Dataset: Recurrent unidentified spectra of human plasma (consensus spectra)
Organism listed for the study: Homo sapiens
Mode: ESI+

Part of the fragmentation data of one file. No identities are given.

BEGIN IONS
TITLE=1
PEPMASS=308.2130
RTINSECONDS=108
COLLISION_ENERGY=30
62.060 4
144.102 4
153.102 8
154.086 100
155.089 7
171.113 18
172.097 26
184.121 10
196.145 31
197.128 16
205.150 9
206.143 24
213.171 4
214.155 22
239.187 8
256.213 4
257.197 11
274.224 3
END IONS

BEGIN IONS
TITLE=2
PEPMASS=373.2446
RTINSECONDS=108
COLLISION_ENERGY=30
110.096 11
118.086 9
154.086 100
155.089 7
196.145 8
197.128 91
198.132 8
214.155 8
270.181 16
288.192 27
305.218 8
318.708 8
327.713 40
328.214 14
364.240 9
364.731 8
367.234 23
373.245 56
END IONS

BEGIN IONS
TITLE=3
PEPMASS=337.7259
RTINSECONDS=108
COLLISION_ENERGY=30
58.065 12
95.086 4
102.091 67
154.086 75
155.090 6
171.113 5
172.097 100
173.100 7
189.123 4
196.144 11
197.129 16
214.155 9
272.197 5
290.207 8
298.160 10
314.255 5
332.266 4
337.725 4
END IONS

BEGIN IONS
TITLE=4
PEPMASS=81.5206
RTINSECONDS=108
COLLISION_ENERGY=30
51.023 2
53.039 51
54.034 9
55.018 1
55.042 1
55.054 8
56.965 100
60.958 4
62.990 3
63.942 3
65.039 3
66.046 1
67.042 14
68.012 1
74.975 2
79.054 13
END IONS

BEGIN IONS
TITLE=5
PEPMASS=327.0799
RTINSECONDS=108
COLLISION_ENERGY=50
56.965 100
115.007 16
116.986 11
125.991 21
127.989 12
133.017 29
134.997 33
144.981 12
146.007 10
154.969 12
155.012 9
158.996 12
160.994 18
161.012 15
162.991 58
169.999 11
177.007 14
181.002 23
END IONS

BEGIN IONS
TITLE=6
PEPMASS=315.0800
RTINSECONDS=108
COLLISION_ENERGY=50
56.964 100
57.069 8
70.064 27
72.080 10
74.930 21
80.947 9
84.959 31
91.053 8
95.059 8
158.012 9
158.927 7
161.012 8
164.915 8
176.937 16
180.887 8
182.926 9
257.048 9
259.064 12
END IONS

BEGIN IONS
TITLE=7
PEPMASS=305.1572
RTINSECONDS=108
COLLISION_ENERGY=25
68.049 1
80.948 2
82.945 1
84.960 3
132.987 2
144.981 2
158.996 6
162.992 3
171.993 1
176.066 2
177.007 4
205.002 2
217.975 2
219.017 2
219.966 3
232.992 2
241.951 2
305.157 100
END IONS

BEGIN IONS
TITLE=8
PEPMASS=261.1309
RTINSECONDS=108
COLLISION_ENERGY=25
56.965 2
68.050 2
80.948 7
84.081 1
84.960 2
86.097 3
98.975 1
116.986 2
132.102 1
142.939 2
146.997 2
158.997 1
177.007 2
189.007 2
191.023 2
197.128 1
216.123 1
261.131 100
END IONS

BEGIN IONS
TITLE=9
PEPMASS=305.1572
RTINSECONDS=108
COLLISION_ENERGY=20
80.948 2
82.945 1
132.987 2
158.996 3
162.991 1
176.065 1
177.007 3
205.002 3
218.965 2
219.018 1
219.966 4
226.987 2
232.992 3
233.044 2
241.951 2
265.023 4
281.822 1
305.157 100
END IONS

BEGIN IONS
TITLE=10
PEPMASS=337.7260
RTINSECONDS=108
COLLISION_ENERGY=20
58.065 2
102.091 20
154.086 7
172.097 37
173.100 3
189.123 4
197.128 1
219.966 2
248.991 2
252.181 3
290.207 3
298.160 3
306.201 1
327.722 2
328.720 5
329.212 5
329.715 1
337.726 100
END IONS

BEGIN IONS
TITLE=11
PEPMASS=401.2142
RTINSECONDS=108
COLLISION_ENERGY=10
86.097 2
131.118 1
147.077 1
225.123 1
242.150 8
243.154 1
344.672 1
371.193 1
392.208 1
392.701 2
393.203 1
401.214 100
END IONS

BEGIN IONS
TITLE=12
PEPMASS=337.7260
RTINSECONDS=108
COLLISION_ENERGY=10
172.097 1
294.003 1
318.997 1
337.726 100
END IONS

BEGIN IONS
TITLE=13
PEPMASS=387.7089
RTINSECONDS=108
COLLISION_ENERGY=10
60.044 1
87.055 2
88.039 5
106.050 7
129.102 1
186.124 30
187.127 1
214.119 27
215.122 2
335.188 4
349.677 1
370.190 3
370.682 8
371.184 2
378.704 12
379.195 23
379.697 8
387.709 100
END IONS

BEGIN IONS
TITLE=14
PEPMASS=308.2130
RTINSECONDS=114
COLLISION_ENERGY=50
62.060 2
82.065 9
99.068 4
110.060 7
110.096 8
126.091 8
136.076 3
144.102 3
153.102 20
154.086 100
155.089 7
171.113 10
172.097 2
184.121 4
196.145 23
197.128 19
214.155 3
239.187 3
END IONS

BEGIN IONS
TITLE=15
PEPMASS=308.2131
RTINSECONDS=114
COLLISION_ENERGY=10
172.097 1
212.008 1
214.155 1
299.208 5
299.700 7
300.201 2
308.213 100
END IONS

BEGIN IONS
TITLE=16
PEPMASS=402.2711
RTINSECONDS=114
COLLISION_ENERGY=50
82.065 3
110.060 3
110.096 4
126.091 4
136.076 1
144.102 2
153.102 16
154.086 100
155.089 5
171.113 19
172.097 4
196.145 5
197.129 10
214.155 2
215.139 4
END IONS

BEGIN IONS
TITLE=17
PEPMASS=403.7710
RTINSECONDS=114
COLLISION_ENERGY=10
385.346 1
403.771 100
END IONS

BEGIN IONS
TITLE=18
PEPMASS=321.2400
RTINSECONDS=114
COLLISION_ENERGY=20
80.948 1
81.070 1
86.096 2
95.086 1
98.984 1
132.102 1
158.997 3
172.097 6
173.012 2
174.969 1
177.007 3
191.023 2
201.007 3
203.053 1
219.018 4
229.988 1
303.232 2
321.240 100
END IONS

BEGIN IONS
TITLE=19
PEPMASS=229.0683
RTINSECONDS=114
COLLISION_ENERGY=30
56.965 60
70.065 62
72.081 25
82.065 22
84.045 32
84.081 49
84.960 30
85.029 21
86.097 44
98.096 31
146.012 27
158.012 38
164.023 70
173.012 24
182.034 46
184.108 39
201.007 21
229.068 100
END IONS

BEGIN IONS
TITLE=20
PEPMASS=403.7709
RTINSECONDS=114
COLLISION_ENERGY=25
118.086 11
135.113 22
154.086 27
171.113 12
172.097 35
197.128 10
232.166 10
288.192 14
309.713 26
327.713 10
331.234 17
336.718 15
373.245 23
385.245 36
386.249 8
394.766 23
395.259 16
403.771 100
END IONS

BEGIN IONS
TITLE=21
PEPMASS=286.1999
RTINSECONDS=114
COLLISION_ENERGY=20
153.102 2
154.086 25
155.090 2
171.113 15
172.097 3
184.121 29
193.136 2
231.182 1
256.166 2
260.168 5
268.190 1
269.173 100
270.176 3
277.195 3
278.188 16
278.689 2
286.200 17
END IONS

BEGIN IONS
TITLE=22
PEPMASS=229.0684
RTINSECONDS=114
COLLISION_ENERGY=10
219.018 1
229.068 100
END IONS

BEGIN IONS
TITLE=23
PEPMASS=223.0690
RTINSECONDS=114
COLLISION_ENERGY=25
56.965 38
61.040 15
81.070 13
84.045 23
86.097 15
90.055 17
95.086 14
131.974 11
136.076 12
149.023 13
152.032 51
155.975 26
177.007 14
177.956 19
201.007 13
201.044 13
205.097 15
223.069 100
END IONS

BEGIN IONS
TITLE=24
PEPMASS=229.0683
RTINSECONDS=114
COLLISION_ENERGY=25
56.965 5
62.982 4
70.065 7
72.081 5
84.045 6
84.081 7
84.960 5
85.029 4
86.097 8
98.097 6
146.013 4
158.013 8
164.023 16
182.034 9
184.108 6
201.007 5
219.018 5
229.068 100
END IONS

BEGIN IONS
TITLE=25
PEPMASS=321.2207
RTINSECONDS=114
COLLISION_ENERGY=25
118.086 7
143.001 6
154.086 95
155.090 7
171.113 13
172.097 42
197.128 36
205.002 7
206.143 6
214.155 21
215.139 67
227.163 30
232.165 7
290.694 100
291.196 26
312.216 24
312.709 13
321.221 50
END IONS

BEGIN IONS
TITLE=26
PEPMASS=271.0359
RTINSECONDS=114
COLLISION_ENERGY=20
80.948 4
84.959 3
85.028 5
98.021 3
121.064 4
127.039 3
135.002 7
180.935 3
181.058 6
184.004 23
210.945 5
212.975 12
219.017 6
227.046 100
228.049 4
247.870 6
252.956 7
271.036 58
END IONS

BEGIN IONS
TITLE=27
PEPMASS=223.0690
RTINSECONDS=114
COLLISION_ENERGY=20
56.965 4
61.040 3
84.045 3
86.097 3
90.055 4
95.086 2
149.023 2
152.032 17
155.975 3
156.983 3
159.969 2
177.007 2
197.012 2
200.973 4
201.007 3
201.044 2
205.097 3
223.069 100
END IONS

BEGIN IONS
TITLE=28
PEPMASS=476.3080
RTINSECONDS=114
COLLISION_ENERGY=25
135.113 4
154.086 7
171.113 3
172.097 1
189.123 1
215.139 5
262.176 4
288.192 1
306.202 4
324.192 2
342.202 59
343.206 6
433.266 4
458.297 1
459.281 5
460.285 1
476.308 100
END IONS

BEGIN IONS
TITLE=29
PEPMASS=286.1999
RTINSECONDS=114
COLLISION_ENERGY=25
153.102 8
154.086 78
155.090 5
171.113 27
172.097 4
172.116 2
184.121 77
193.136 1
196.145 3
197.128 3
213.171 3
214.155 3
231.182 4
260.168 12
268.190 1
269.173 100
270.176 4
278.188 4
END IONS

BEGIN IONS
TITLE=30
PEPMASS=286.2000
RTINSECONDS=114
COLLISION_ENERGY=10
171.113 1
269.173 3
277.195 2
278.188 5
278.690 1
286.200 100
END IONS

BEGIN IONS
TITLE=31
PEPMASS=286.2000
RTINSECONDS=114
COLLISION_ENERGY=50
55.054 2
82.065 12
99.068 4
108.081 2
110.060 9
110.096 5
126.091 8
136.076 4
153.102 29
154.086 100
155.090 6
171.113 13
184.121 5
195.161 2
196.145 25
197.129 9
213.171 2
214.155 4
END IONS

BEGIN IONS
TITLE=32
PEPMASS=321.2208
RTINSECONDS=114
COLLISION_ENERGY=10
215.139 1
248.992 1
303.919 1
312.215 1
321.221 100
END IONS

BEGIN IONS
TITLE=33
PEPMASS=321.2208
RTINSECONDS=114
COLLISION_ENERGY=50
56.965 5
82.065 9
99.068 6
110.060 8
110.096 12
118.086 4
126.091 8
143.001 4
153.102 39
154.086 100
155.090 7
171.113 9
172.097 4
175.115 26
184.121 5
196.145 24
197.128 27
214.155 20
END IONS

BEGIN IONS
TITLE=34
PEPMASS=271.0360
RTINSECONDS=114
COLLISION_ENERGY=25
62.981 12
80.947 10
84.959 11
85.028 13
121.064 10
127.038 8
135.002 21
139.050 19
177.007 10
180.935 8
181.058 10
184.004 36
201.007 10
210.945 8
212.974 39
219.017 21
227.046 100
271.038 31
END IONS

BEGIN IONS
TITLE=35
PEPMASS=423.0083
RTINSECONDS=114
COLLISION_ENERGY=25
98.975 8
116.986 11
124.991 7
143.001 33
154.086 14
161.012 25
172.097 21
186.991 47
205.002 79
211.028 11
215.139 9
223.012 28
230.981 20
248.992 100
255.017 9
267.002 30
318.997 7
404.997 8
END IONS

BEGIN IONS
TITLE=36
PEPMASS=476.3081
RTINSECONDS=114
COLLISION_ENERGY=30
118.086 2
135.113 8
154.086 36
161.128 1
171.113 11
172.097 3
189.124 5
197.128 3
215.139 13
262.176 6
288.192 2
306.203 6
324.192 6
342.203 100
343.206 11
433.266 6
459.281 5
476.308 43
END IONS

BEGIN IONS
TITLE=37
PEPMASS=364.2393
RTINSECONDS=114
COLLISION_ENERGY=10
274.945 1
364.239 100
END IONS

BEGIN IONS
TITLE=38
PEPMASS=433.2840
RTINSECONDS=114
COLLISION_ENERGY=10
432.284 5
432.790 4
432.886 1
433.285 100
END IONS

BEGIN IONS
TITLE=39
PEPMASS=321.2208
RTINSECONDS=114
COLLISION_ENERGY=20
118.086 3
154.086 15
171.113 2
172.097 12
197.129 7
205.002 3
214.155 2
215.139 26
216.143 2
216.939 1
227.163 6
232.165 3
248.992 3
290.694 31
291.196 8
312.216 15
312.708 7
321.221 100
END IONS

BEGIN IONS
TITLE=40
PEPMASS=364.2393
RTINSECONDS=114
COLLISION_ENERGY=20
154.086 5
172.097 3
190.924 1
197.128 7
215.139 1
270.181 1
274.946 1
288.191 2
292.711 2
292.955 1
318.707 1
327.713 4
328.214 1
355.234 3
355.732 1
364.239 100
END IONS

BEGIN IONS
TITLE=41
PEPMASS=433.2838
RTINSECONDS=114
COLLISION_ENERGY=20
98.984 1
154.086 1
172.097 8
173.100 1
197.129 1
210.951 1
215.139 12
216.143 1
263.160 4
306.202 4
347.739 2
348.241 1
350.734 1
351.723 3
352.225 1
373.736 4
374.239 2
433.285 100
END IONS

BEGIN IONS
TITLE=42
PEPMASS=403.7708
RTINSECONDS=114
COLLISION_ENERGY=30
118.086 34
135.113 39
154.086 100
171.113 27
172.097 66
197.128 45
214.155 13
232.166 16
288.192 40
309.713 44
310.215 12
327.713 17
331.234 27
367.234 13
373.244 17
385.245 40
394.766 12
403.771 20
END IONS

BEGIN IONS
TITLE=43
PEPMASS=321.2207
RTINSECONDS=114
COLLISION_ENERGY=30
110.096 6
118.086 9
153.102 8
154.086 100
155.090 8
171.113 15
172.097 26
184.120 6
196.145 12
197.128 34
206.143 12
214.155 34
215.139 31
227.163 19
260.168 6
290.694 38
291.196 10
312.216 6
END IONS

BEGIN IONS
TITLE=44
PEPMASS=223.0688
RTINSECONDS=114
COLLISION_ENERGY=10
61.039 4
141.958 6
152.032 1
158.996 2
159.969 7
177.007 3
177.055 1
182.012 1
182.985 2
199.997 1
200.023 2
200.972 11
201.007 2
204.979 2
205.002 4
205.016 2
219.018 1
223.069 100
END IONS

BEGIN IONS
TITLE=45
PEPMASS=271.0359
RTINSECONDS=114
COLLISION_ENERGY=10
80.947 1
135.003 2
184.004 2
210.945 1
210.989 1
212.974 2
227.046 31
228.049 1
229.001 1
231.006 1
247.013 2
247.870 1
247.929 1
248.900 1
248.991 1
252.955 2
253.001 1
271.036 100
END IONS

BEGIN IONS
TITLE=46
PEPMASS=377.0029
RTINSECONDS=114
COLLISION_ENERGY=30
72.081 13
84.960 22
134.997 18
143.002 37
158.996 37
161.012 100
162.991 10
177.007 67
179.023 15
186.991 16
195.018 16
202.039 15
202.986 31
205.002 54
220.997 58
223.012 62
248.992 30
267.002 24
END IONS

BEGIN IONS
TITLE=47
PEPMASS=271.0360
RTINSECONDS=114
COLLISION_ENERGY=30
56.964 44
57.069 42
62.981 100
80.947 37
84.959 67
85.028 77
97.028 42
121.064 49
127.038 40
135.002 55
139.050 54
168.935 43
177.007 45
184.004 56
201.007 45
212.974 79
219.017 61
227.046 98
END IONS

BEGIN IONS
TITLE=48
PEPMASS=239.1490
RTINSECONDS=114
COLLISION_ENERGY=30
56.964 14
57.069 10
84.959 15
85.064 8
85.075 7
89.059 100
95.085 9
133.085 11
154.969 9
156.958 18
174.969 45
174.991 15
192.979 24
193.002 14
197.985 18
211.005 12
215.972 7
216.991 10
END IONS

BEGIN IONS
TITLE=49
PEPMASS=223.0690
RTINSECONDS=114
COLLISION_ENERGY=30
56.965 60
61.040 36
84.960 48
90.948 20
113.964 100
116.986 19
131.974 60
132.959 38
134.996 15
136.076 17
149.023 24
155.975 62
158.996 41
159.969 13
176.980 15
177.007 49
177.956 39
201.007 18
END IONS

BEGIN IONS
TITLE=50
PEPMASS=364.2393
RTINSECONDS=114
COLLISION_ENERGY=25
110.096 3
154.086 42
171.113 3
172.097 9
190.924 4
197.128 32
198.132 4
215.139 6
270.181 10
288.191 9
292.710 6
292.955 3
318.707 6
327.713 14
328.214 3
355.234 8
361.245 4
364.239 100
END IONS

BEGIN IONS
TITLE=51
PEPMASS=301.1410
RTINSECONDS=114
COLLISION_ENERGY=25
72.081 69
80.948 29
85.029 27
86.096 31
89.060 37
116.071 34
117.102 23
126.055 29
133.086 22
157.134 43
171.005 35
185.128 32
189.016 88
245.022 34
255.006 25
273.017 77
283.035 35
301.141 100
END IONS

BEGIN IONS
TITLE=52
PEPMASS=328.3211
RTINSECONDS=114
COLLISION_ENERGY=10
327.289 2
328.080 1
328.204 2
328.234 2
328.258 3
328.321 100
END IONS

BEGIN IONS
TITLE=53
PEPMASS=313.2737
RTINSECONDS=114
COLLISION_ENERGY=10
95.085 1
290.011 1
313.274 100
END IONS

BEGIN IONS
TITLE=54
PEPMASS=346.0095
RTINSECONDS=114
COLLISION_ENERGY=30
70.064 13
112.099 100
113.106 12
158.013 12
172.029 7
186.008 13
186.044 26
187.053 9
212.024 15
214.040 14
217.027 40
229.998 7
230.034 17
243.006 13
258.029 61
261.017 9
302.019 13
303.027 8
END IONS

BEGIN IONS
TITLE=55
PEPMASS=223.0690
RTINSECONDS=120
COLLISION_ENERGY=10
152.032 1
200.973 1
223.069 100
END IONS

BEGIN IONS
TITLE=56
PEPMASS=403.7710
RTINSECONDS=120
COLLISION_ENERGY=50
110.060 3
110.096 9
118.086 20
126.091 4
135.113 6
153.102 5
154.086 100
155.089 8
171.113 5
172.097 7
184.120 3
196.144 13
197.128 37
198.132 3
214.155 4
215.139 5
270.181 4
288.192 3
END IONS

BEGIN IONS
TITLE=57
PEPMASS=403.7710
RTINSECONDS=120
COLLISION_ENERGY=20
135.113 4
154.086 2
172.097 3
197.128 1
215.139 6
306.202 2
309.713 1
331.234 1
336.718 5
337.220 2
367.336 1
373.244 2
385.243 3
385.347 2
394.766 3
395.259 4
395.759 1
403.771 100
END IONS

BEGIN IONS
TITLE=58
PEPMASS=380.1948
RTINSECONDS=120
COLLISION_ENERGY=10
215.139 1
287.237 1
380.195 100
END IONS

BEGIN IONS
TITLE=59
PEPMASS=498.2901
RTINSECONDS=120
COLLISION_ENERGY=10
498.290 100
END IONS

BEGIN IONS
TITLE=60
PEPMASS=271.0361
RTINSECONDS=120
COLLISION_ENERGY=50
51.940 11
55.018 7
55.054 8
55.934 12
56.965 100
57.070 10
62.981 24
69.033 10
70.065 12
81.070 7
84.960 37
85.028 10
90.948 8
102.970 11
116.986 7
132.958 10
146.996 8
173.012 8
END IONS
